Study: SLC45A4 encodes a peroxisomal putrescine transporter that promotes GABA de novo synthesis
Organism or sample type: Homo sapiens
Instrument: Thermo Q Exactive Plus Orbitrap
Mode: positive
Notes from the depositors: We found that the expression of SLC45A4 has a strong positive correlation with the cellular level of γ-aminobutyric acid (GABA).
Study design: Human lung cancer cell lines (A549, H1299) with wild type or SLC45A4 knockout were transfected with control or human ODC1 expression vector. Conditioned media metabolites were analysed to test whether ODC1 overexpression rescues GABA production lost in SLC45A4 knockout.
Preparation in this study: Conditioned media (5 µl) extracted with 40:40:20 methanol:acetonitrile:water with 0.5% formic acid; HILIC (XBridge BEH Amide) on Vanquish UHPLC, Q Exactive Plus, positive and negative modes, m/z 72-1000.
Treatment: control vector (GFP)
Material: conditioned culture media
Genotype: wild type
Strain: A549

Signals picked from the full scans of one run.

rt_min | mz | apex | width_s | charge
15.98 | 173.080 | 4.1e4 | 3 | -
15.98 | 207.159 | 4.0e4 | 5 | -
16.00 | 247.094 | 4.2e4 | 18 | -
16.00 | 228.150 | 4.1e4 | 2 | -
16.00 | 125.096 | 3.9e4 | 2 | -
16.00 | 200.237 | 3.8e4 | 2 | -
16.01 | 139.075 | 4.4e4 | 13 | -
16.01 | 100.051 | 4.0e4 | 5 | -
16.01 | 121.065 | 7.5e4 | 375 | -
16.01 | 155.107 | 6.2e4 | 153 | -
16.01 | 266.160 | 5.5e4 | 148 | -
16.01 | 241.105 | 4.0e4 | 3 | -
16.01 | 256.263 | 3.8e4 | 3 | -
16.01 | 174.149 | 3.8e4 | 3 | -
16.02 | 283.175 | 1.6e5 | 376 | -
16.02 | 203.053 | 4.1e4 | 7 | -
16.02 | 121.101 | 3.9e4 | 6 | -
16.02 | 433.284 | 3.7e4 | 3 | -
16.03 | 240.990 | 5.8e4 | 69 | -
16.03 | 181.122 | 4.0e4 | 13 | -
16.03 | 288.253 | 3.9e4 | 5 | -
16.03 | 724.469 | 3.8e4 | 7 | -
16.03 | 214.180 | 4.3e4 | 5 | -
16.03 | 448.276 | 3.7e4 | 2 | -
16.04 | 201.123 | 4.7e4 | 25 | -
16.04 | 414.270 | 3.8e4 | 8 | -
16.04 | 126.066 | 3.7e4 | 2 | -
16.04 | 230.989 | 3.9e4 | 5 | -
16.05 | 237.164 | 4.7e4 | 41 | -
16.05 | 337.105 | 4.1e4 | 6 | -
16.06 | 123.085 | 7.8e4 | 167 | -
16.06 | 133.061 | 3.9e4 | 2 | -
16.07 | 168.066 | 4.4e4 | 7 | -
16.08 | 206.067 | 3.7e4 | 5 | -
16.09 | 428.037 | 4.8e4 | 64 | -
16.09 | 206.102 | 4.3e4 | 18 | -
16.09 | 178.107 | 9.5e4 | 440 | -
16.09 | 636.416 | 8.7e4 | 252 | -
16.09 | 404.249 | 7.2e4 | 162 | -
16.09 | 193.118 | 6.2e4 | 132 | -
16.09 | 223.046 | 5.3e4 | 63 | -
16.09 | 125.096 | 4.3e4 | 4 | -
16.09 | 150.113 | 4.1e4 | 10 | -
16.09 | 433.284 | 4.0e4 | 8 | -
16.10 | 211.097 | 7.8e4 | 24 | -
16.10 | 184.118 | 7.5e4 | 149 | -
16.10 | 302.196 | 4.5e4 | 50 | -
16.10 | 213.160 | 4.3e4 | 18 | -
16.10 | 196.133 | 3.8e4 | 2 | -
16.10 | 163.097 | 3.7e4 | 4 | -
16.10 | 167.118 | 4.5e4 | 11 | -
16.10 | 171.113 | 4.0e4 | 11 | -
16.10 | 100.087 | 4.0e4 | 12 | -
16.11 | 119.086 | 9.0e4 | 159 | -
16.11 | 250.057 | 4.9e4 | 62 | -
16.11 | 206.027 | 3.8e4 | 10 | -
16.11 | 112.076 | 5.8e4 | 206 | -
16.11 | 112.112 | 4.1e4 | 5 | -
16.11 | 160.062 | 3.8e4 | 5 | -
16.12 | 139.988 | 5.7e4 | 9 | -
16.12 | 198.185 | 3.8e4 | 4 | -
16.13 | 416.286 | 9.3e4 | 181 | -
16.13 | 228.123 | 8.2e4 | 111 | -
16.13 | 173.080 | 4.3e4 | 11 | -
16.13 | 429.275 | 4.3e4 | 11 | -
16.13 | 606.370 | 4.0e4 | 7 | -
16.13 | 88.040 | 8.5e4 | 183 | -
16.14 | 124.097 | 1.1e5 | 150 | -
16.14 | 281.159 | 4.1e4 | 9 | -
16.16 | 170.137 | 4.8e4 | 12 | -
16.16 | 193.123 | 4.7e4 | 32 | -
16.16 | 256.263 | 4.7e4 | 9 | -
16.16 | 213.149 | 4.2e4 | 3 | -
16.16 | 139.135 | 4.1e4 | 22 | -
16.16 | 178.986 | 4.4e4 | 22 | -
16.17 | 230.989 | 4.6e4 | 28 | -
16.17 | 182.139 | 4.2e4 | 9 | -
16.17 | 724.469 | 3.7e4 | 6 | -
16.17 | 201.073 | 4.4e4 | 17 | -
16.17 | 247.034 | 4.0e4 | 3 | -
16.17 | 208.935 | 4.0e4 | 15 | -
16.17 | 162.112 | 3.8e4 | 14 | -
16.18 | 141.091 | 5.0e4 | 82 | -
16.18 | 288.253 | 4.1e4 | 12 | -
16.18 | 240.108 | 4.1e4 | 5 | -
16.18 | 181.122 | 3.9e4 | 5 | -
16.18 | 158.097 | 3.8e4 | 4 | -
16.19 | 139.075 | 4.5e4 | 56 | -
16.19 | 173.080 | 4.3e4 | 11 | -
16.20 | 111.067 | 4.1e4 | 6 | -
16.20 | 446.260 | 3.9e4 | 5 | -
16.21 | 181.134 | 4.2e4 | 3 | -
16.22 | 214.180 | 4.2e4 | 14 | -
16.22 | 168.066 | 4.0e4 | 10 | -
16.22 | 216.160 | 4.6e4 | 28 | -
16.22 | 150.091 | 4.2e4 | 11 | -
16.23 | 96.045 | 1.2e5 | 732 | -
16.23 | 272.258 | 4.2e4 | 27 | -
16.23 | 246.170 | 4.0e4 | 15 | -
16.23 | 171.113 | 4.0e4 | 4 | -
